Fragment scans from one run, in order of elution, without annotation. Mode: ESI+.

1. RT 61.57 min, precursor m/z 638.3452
526.220 = 4
581.265 = 17
582.247 = 100
620.688 = 4
621.364 = 21

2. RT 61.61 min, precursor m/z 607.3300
95.087 = 2
109.102 = 2
223.054 = 6
224.057 = 4
241.065 = 4
242.068 = 3
279.117 = 27
280.121 = 32
281.123 = 16
297.129 = 4
298.132 = 6
299.134 = 3
310.315 = 2
335.180 = 3
336.184 = 4
337.186 = 3
341.322 = 2
343.090 = 2
344.093 = 3
345.094 = 3
354.196 = 2
363.108 = 2
400.154 = 2
439.138 = 2
494.195 = 3
495.203 = 5
551.266 = 5
607.328 = 100

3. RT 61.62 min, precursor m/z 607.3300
223.014 = 6
224.070 = 4
241.005 = 10
242.017 = 8
271.150 = 7
272.163 = 11
273.204 = 8
279.108 = 26
280.079 = 25
281.054 = 9
297.125 = 11
298.111 = 11
309.374 = 4
323.309 = 7
335.143 = 16
336.150 = 29
337.155 = 21
343.048 = 4
344.116 = 5
354.160 = 5
400.132 = 4
438.128 = 5
493.233 = 7
494.232 = 20
495.233 = 20
550.375 = 28
551.310 = 100
589.584 = 7

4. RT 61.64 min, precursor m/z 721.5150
184.035 = 100
185.012 = 17
297.206 = 4
353.272 = 9
386.442 = 3
397.392 = 4
411.717 = 3
451.507 = 4
465.491 = 5
479.448 = 9
493.556 = 7
578.546 = 3
580.626 = 17
592.436 = 3
605.592 = 3
649.609 = 10
661.477 = 27
663.679 = 5
665.568 = 28
686.489 = 3
702.906 = 10
703.698 = 21
704.619 = 7

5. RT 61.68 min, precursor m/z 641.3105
195.054 = 4
267.264 = 41
283.328 = 3
339.911 = 21
355.274 = 7
622.605 = 14
624.166 = 100
625.216 = 5

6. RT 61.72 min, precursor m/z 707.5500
184.039 = 100
185.039 = 18
651.407 = 31

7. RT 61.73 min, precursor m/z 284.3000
142.175 = 4
164.182 = 3
165.123 = 3
172.203 = 4
199.247 = 5
227.198 = 4
228.243 = 4
230.236 = 5
248.203 = 30
249.204 = 52
256.303 = 16
266.209 = 56
267.232 = 100

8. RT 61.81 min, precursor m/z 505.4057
281.311 = 8
365.361 = 3
375.387 = 4
445.478 = 3
449.432 = 14
459.539 = 6
469.533 = 12
473.560 = 4
477.585 = 11
487.522 = 100
488.498 = 23

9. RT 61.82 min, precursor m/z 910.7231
283.088 = 81
354.233 = 23
470.502 = 34
473.529 = 25
538.435 = 22
607.866 = 28
628.756 = 31
640.875 = 29
650.528 = 100
654.867 = 30
664.882 = 41
691.633 = 42
692.496 = 43
708.027 = 37
725.537 = 23
728.770 = 25
742.852 = 22
750.425 = 52
760.062 = 51
764.520 = 24
777.084 = 31
822.927 = 25
853.890 = 31
854.507 = 52
875.580 = 44
878.376 = 88
892.635 = 84
893.527 = 91

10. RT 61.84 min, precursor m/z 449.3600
85.062 = 8
99.127 = 7
141.106 = 17
142.123 = 13
184.204 = 7
289.321 = 9
290.202 = 20
291.157 = 25
308.227 = 6
309.327 = 8
403.483 = 6
413.470 = 15
421.515 = 5
431.466 = 100
432.495 = 4

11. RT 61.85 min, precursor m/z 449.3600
85.075 = 7
99.128 = 5
141.088 = 19
142.087 = 14
289.173 = 10
290.165 = 19
291.178 = 22
308.209 = 7
309.227 = 8
421.458 = 5
430.520 = 7
431.465 = 100
432.491 = 3

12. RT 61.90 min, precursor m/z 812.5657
184.043 = 54
185.044 = 4
618.017 = 4
627.576 = 100
671.532 = 4
777.726 = 6
794.463 = 12
795.642 = 7

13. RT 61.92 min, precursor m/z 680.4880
90.117 = 4
101.876 = 5
108.972 = 6
181.028 = 12
184.074 = 8
187.818 = 6
219.177 = 24
248.203 = 8
256.111 = 10
256.989 = 4
264.271 = 10
269.173 = 4
281.000 = 4
283.112 = 7
283.148 = 10
294.164 = 21
313.124 = 9
326.190 = 15
332.220 = 4
369.186 = 100
433.158 = 36
474.185 = 10
515.956 = 5
526.356 = 6
624.291 = 79
638.283 = 5
651.324 = 8

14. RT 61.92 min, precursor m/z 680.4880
219.184 = 20
248.132 = 5
265.213 = 4
294.233 = 13
311.287 = 6
369.197 = 46
433.143 = 44
474.174 = 9
525.412 = 6
526.517 = 5
578.677 = 4
595.368 = 18
608.631 = 6
617.696 = 3
621.390 = 18
622.638 = 4
624.427 = 100
625.549 = 5
644.899 = 7
651.383 = 28
652.327 = 4
662.619 = 51
663.682 = 15

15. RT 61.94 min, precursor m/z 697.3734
297.263 = 6
305.270 = 21
311.323 = 8
323.289 = 98
336.305 = 10
339.976 = 26
361.283 = 3
394.414 = 10
395.423 = 22
396.434 = 15
397.309 = 6
457.340 = 11
458.333 = 10
459.322 = 3
491.487 = 7
641.209 = 13
669.483 = 5
678.794 = 6
680.156 = 100

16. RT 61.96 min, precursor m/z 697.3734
298.347 = 4
305.339 = 24
311.376 = 10
323.313 = 100
336.263 = 11
337.307 = 4
339.967 = 29
340.990 = 4
362.247 = 5
394.433 = 8
395.437 = 29
396.425 = 24
397.407 = 4
438.374 = 4
439.387 = 3
440.353 = 5
457.394 = 12
458.297 = 21
459.341 = 9
491.314 = 5
525.414 = 4
641.373 = 13
669.353 = 12
678.878 = 14
679.739 = 34
680.472 = 88

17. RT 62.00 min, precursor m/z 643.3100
267.304 = 35
268.291 = 9
269.298 = 9
340.160 = 9
341.136 = 4
342.086 = 14
405.221 = 5
624.723 = 7
626.172 = 100
627.154 = 4

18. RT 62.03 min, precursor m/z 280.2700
95.087 = 8
97.102 = 5
100.077 = 3
109.102 = 8
114.093 = 6
121.102 = 4
123.118 = 6
128.108 = 5
133.103 = 4
135.118 = 5
137.134 = 4
142.124 = 5
147.118 = 4
149.134 = 5
151.150 = 5
156.140 = 4
161.134 = 4
163.150 = 5
165.166 = 6
170.156 = 4
175.150 = 4
179.181 = 5
184.172 = 4
198.187 = 3
221.229 = 3
245.229 = 40
263.240 = 60
280.267 = 100

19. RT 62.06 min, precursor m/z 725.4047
333.397 = 15
340.002 = 16
351.318 = 58
361.333 = 22
362.246 = 27
363.375 = 4
364.257 = 77
365.232 = 63
542.653 = 5
584.502 = 10
666.490 = 100
667.465 = 4
669.531 = 4
689.666 = 4
706.593 = 5
707.573 = 39
708.380 = 32

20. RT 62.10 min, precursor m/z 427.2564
179.002 = 1
180.982 = 1
194.998 = 4
196.977 = 1
197.014 = 6
198.993 = 2
210.993 = 6
213.009 = 7
214.988 = 3
229.004 = 17
247.066 = 2
261.082 = 1
263.062 = 5
265.077 = 15
277.077 = 1
279.057 = 4
279.093 = 10
281.072 = 12
295.088 = 6
297.067 = 7
345.175 = 1
347.156 = 6
363.151 = 2
427.256 = 100

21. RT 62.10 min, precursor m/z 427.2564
164.971 = 6
178.933 = 64
194.959 = 9
246.985 = 88
261.001 = 87
262.982 = 8
277.004 = 6
279.096 = 5
329.089 = 100
343.087 = 4
345.171 = 7
347.131 = 5
409.436 = 6
411.242 = 3

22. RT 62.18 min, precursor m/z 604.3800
159.135 = 6
223.058 = 22
241.121 = 30
271.177 = 7
279.111 = 100
297.150 = 36
335.221 = 49
343.217 = 17
353.247 = 17
361.159 = 4
399.252 = 18
437.194 = 17
485.454 = 5
493.209 = 70
549.302 = 59
586.734 = 8
587.545 = 4

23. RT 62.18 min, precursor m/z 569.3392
238.970 = 6
240.986 = 14
254.966 = 6
255.001 = 6
256.981 = 9
307.070 = 7
321.050 = 6
323.065 = 81
325.081 = 17
337.081 = 17
339.061 = 19
389.149 = 17
403.135 = 3
405.144 = 100
407.160 = 31
419.160 = 8
421.141 = 11
471.228 = 11
487.224 = 34
489.239 = 18

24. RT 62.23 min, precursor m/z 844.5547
149.957 = 3
184.075 = 100
219.177 = 7
264.271 = 6
288.729 = 3
311.297 = 6
319.858 = 3
386.452 = 3
456.983 = 4
485.866 = 4
503.546 = 3
731.263 = 3
732.276 = 17
788.344 = 31

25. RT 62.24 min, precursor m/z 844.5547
182.135 = 27
184.110 = 9
219.205 = 13
311.314 = 5
390.253 = 3
408.191 = 6
502.568 = 3
626.351 = 19
639.319 = 11
675.999 = 3
693.922 = 5
694.551 = 4
703.156 = 4
732.486 = 11
749.565 = 3
770.598 = 7
784.844 = 8
785.601 = 10
786.725 = 6
787.427 = 22
788.458 = 100
789.441 = 22
809.644 = 12
826.524 = 37
827.659 = 13

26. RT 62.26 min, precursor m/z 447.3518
85.115 = 27
99.083 = 19
141.072 = 67
149.014 = 7
287.900 = 5
289.142 = 100
289.782 = 3
307.167 = 29

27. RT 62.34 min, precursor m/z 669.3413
277.228 = 13
283.208 = 5
295.226 = 99
311.315 = 5
340.052 = 37
341.081 = 5
357.139 = 3
413.451 = 3
544.489 = 3
545.637 = 9
611.436 = 3
612.419 = 4
613.301 = 7
623.521 = 4
624.352 = 13
639.357 = 4
640.426 = 7
650.424 = 14
651.651 = 54
652.486 = 100

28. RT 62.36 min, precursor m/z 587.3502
303.274 = 9
305.362 = 5
306.363 = 5
307.334 = 5
309.151 = 14
310.312 = 5
321.305 = 6
323.362 = 7
325.345 = 4
327.346 = 7
331.214 = 15
419.270 = 4
433.267 = 4
458.180 = 7
459.524 = 4
473.530 = 4
475.337 = 5
489.476 = 5
515.579 = 7
527.425 = 8
530.770 = 6
531.425 = 28
541.502 = 7
551.672 = 9
568.700 = 7
569.579 = 100
570.626 = 17
578.855 = 6

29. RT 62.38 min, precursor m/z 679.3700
184.039 = 70
185.108 = 15
255.056 = 4
283.198 = 4
309.232 = 12
310.330 = 4
323.363 = 13
353.316 = 8
409.450 = 3
423.433 = 11
469.489 = 9
479.493 = 11
485.400 = 5
493.454 = 3
507.578 = 3
510.840 = 5
518.490 = 4
525.406 = 9
567.362 = 17
579.493 = 3
607.626 = 22
623.404 = 100
624.289 = 4
633.602 = 4
643.662 = 9
661.407 = 94
662.484 = 38

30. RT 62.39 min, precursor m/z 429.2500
196.995 = 3
197.013 = 3
198.013 = 3
199.010 = 6
211.993 = 3
212.990 = 6
214.009 = 4
215.004 = 7
216.985 = 4
229.004 = 8
230.004 = 9
231.000 = 16
264.062 = 2
265.059 = 4
266.078 = 8
267.074 = 15
280.094 = 5
281.052 = 3
281.090 = 8
282.073 = 6
283.069 = 13
296.088 = 3
297.086 = 5
298.068 = 3
299.065 = 6
349.153 = 4
359.033 = 5
429.255 = 100

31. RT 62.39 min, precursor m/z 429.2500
167.035 = 6
179.017 = 23
180.002 = 26
180.955 = 53
195.045 = 8
196.063 = 6
197.022 = 6
247.083 = 18
248.057 = 37
249.048 = 80
261.061 = 26
262.103 = 46
263.087 = 91
264.141 = 7
265.075 = 10
279.183 = 5
281.074 = 5
319.020 = 7
329.257 = 14
330.158 = 45
331.137 = 100
332.129 = 4
341.049 = 53
342.210 = 5
345.253 = 8
347.208 = 8
411.396 = 15
413.271 = 9

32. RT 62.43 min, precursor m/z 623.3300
361.078 = 17
417.162 = 100
567.308 = 6

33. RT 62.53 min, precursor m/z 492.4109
228.197 = 27
282.236 = 43
436.907 = 6
446.706 = 8
447.363 = 100
474.508 = 24
475.485 = 3

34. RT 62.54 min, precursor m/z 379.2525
191.058 = 5
193.073 = 10
209.068 = 6
243.126 = 20
259.121 = 44
261.137 = 64
275.116 = 6
277.132 = 19
311.189 = 58
327.184 = 9
329.200 = 100
379.253 = 45

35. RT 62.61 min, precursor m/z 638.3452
393.090 = 8
394.095 = 7
525.185 = 9
526.188 = 28
581.250 = 12
582.252 = 100

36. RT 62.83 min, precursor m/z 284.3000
116.092 = 3
127.084 = 3
150.192 = 5
158.193 = 9
163.192 = 3
170.204 = 3
185.208 = 3
200.236 = 4
227.272 = 4
247.234 = 6
248.269 = 27
249.257 = 51
266.265 = 55
267.269 = 100

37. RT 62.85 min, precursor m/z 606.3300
223.054 = 8
224.058 = 4
225.069 = 2
241.065 = 5
242.068 = 2
271.208 = 3
272.212 = 5
279.117 = 50
280.121 = 37
297.128 = 7
298.131 = 5
335.180 = 6
336.184 = 6
343.089 = 5
344.094 = 3
353.191 = 2
354.197 = 3
361.102 = 4
362.103 = 2
399.152 = 2
400.156 = 2
417.162 = 2
418.166 = 2
438.139 = 2
493.193 = 2
494.198 = 7
550.261 = 5
606.326 = 100

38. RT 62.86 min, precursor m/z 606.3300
159.011 = 9
213.097 = 4
215.101 = 9
216.074 = 8
223.017 = 15
224.014 = 5
241.032 = 23
242.042 = 9
243.121 = 4
244.150 = 5
271.205 = 27
272.205 = 38
279.079 = 67
280.078 = 33
297.063 = 27
298.109 = 12
335.172 = 67
336.153 = 88
343.072 = 8
353.179 = 12
354.201 = 5
399.127 = 9
437.126 = 8
438.206 = 6
493.239 = 30
494.233 = 36
549.279 = 41
550.256 = 100

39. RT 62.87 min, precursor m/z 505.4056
221.173 = 5
223.114 = 3
235.253 = 4
281.083 = 4
282.236 = 5
283.138 = 4
323.354 = 4
351.284 = 4
379.420 = 4
389.467 = 4
403.475 = 3
417.299 = 5
433.483 = 12
449.412 = 9
451.424 = 4
463.394 = 4
473.542 = 3
477.494 = 5
487.444 = 100
488.369 = 23

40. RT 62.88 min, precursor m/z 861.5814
126.057 = 4
184.075 = 100
185.079 = 14
186.079 = 11
204.089 = 9
205.092 = 3
314.309 = 31
315.312 = 55
316.314 = 6
387.156 = 4
693.262 = 4
749.321 = 7
805.376 = 4

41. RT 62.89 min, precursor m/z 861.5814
184.084 = 34
185.072 = 7
315.380 = 14
451.485 = 5
478.517 = 10
479.572 = 7
493.459 = 7
569.280 = 6
570.328 = 19
590.330 = 6
608.177 = 17
609.141 = 8
620.078 = 7
621.579 = 6
644.486 = 6
749.642 = 8
770.770 = 9
773.676 = 6
798.659 = 6
801.670 = 10
802.422 = 6
805.428 = 100
806.515 = 27
826.373 = 9
829.765 = 6
842.769 = 15
843.701 = 58
844.728 = 35

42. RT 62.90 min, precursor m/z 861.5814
184.090 = 52
185.100 = 10
253.086 = 7
315.307 = 19
363.317 = 7
366.426 = 13
367.271 = 11
478.441 = 17
535.674 = 13
550.609 = 8
562.535 = 8
570.337 = 7
575.689 = 13
606.557 = 8
676.576 = 9
745.646 = 7
749.293 = 15
750.352 = 9
798.863 = 8
801.823 = 8
802.718 = 7
803.640 = 11
804.782 = 19
805.543 = 100
806.515 = 40
842.925 = 37
843.785 = 76
844.784 = 27

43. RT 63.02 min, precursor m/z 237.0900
116.969 = 72
134.980 = 12
152.991 = 4
195.038 = 100

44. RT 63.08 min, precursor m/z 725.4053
340.001 = 26
340.748 = 3
351.346 = 83
351.996 = 3
361.280 = 26
362.291 = 32
363.353 = 4
364.304 = 100
365.311 = 73
389.354 = 3
584.529 = 57
666.547 = 41
667.533 = 3
668.461 = 5
669.333 = 17
681.663 = 4
682.555 = 4
706.550 = 9
707.677 = 61
708.483 = 51

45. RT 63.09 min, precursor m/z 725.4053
333.332 = 28
340.029 = 20
351.338 = 83
361.335 = 28
362.267 = 26
363.329 = 9
364.268 = 100
365.266 = 83
584.503 = 40
653.673 = 3
666.528 = 48
669.470 = 13
706.724 = 8
707.617 = 60
708.441 = 49

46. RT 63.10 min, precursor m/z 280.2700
95.087 = 5
97.102 = 3
109.102 = 6
114.093 = 4
121.103 = 3
123.118 = 4
128.108 = 4
135.118 = 3
137.134 = 3
142.124 = 4
147.119 = 3
149.134 = 4
151.150 = 4
156.140 = 3
161.134 = 3
163.150 = 3
165.166 = 4
170.156 = 3
175.150 = 3
179.181 = 4
184.172 = 3
189.166 = 2
198.187 = 2
221.229 = 3
224.058 = 2
245.229 = 33
263.240 = 55
280.267 = 100

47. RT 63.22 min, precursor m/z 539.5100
253.262 = 3
254.237 = 6
281.270 = 19
282.269 = 28
283.232 = 9
299.281 = 6
300.275 = 8
309.313 = 3
310.286 = 5
467.437 = 3
506.119 = 3
520.826 = 11
521.508 = 100
522.161 = 13

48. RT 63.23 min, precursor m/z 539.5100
253.241 = 4
254.228 = 4
281.263 = 18
282.273 = 25
283.188 = 8
299.257 = 5
300.254 = 8
310.326 = 5
506.090 = 3
520.786 = 9
521.515 = 100
522.186 = 13

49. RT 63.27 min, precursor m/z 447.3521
85.112 = 24
99.127 = 21
141.104 = 77
148.973 = 7
287.929 = 6
289.093 = 100
307.170 = 36
429.476 = 4

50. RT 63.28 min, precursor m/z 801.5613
184.040 = 5
203.099 = 8
219.130 = 100
219.813 = 7
660.586 = 19
728.549 = 9
783.950 = 12
784.591 = 19

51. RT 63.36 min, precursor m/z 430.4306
109.148 = 7
151.083 = 5
178.075 = 4
208.970 = 10
244.021 = 4
249.172 = 4
250.042 = 5
262.210 = 14
287.333 = 5
301.259 = 4
305.344 = 7
311.327 = 46
318.907 = 15
320.103 = 6
320.918 = 36
329.259 = 7
332.164 = 9
341.042 = 8
341.962 = 78
342.994 = 19
361.199 = 7
365.364 = 4
370.319 = 6
372.115 = 6
374.170 = 6
375.421 = 12
385.379 = 7
413.464 = 100

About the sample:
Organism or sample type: Mus musculus
Acquired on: LTQ Orbitrap Velos
Preparation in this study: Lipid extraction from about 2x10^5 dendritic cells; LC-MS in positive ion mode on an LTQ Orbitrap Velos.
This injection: material: dendritic cells; method: lipidomics, positive mode, LTQ Orbitrap Velos; treatment: West Nile virus wild type (WNV-NY); time: 4 h
Data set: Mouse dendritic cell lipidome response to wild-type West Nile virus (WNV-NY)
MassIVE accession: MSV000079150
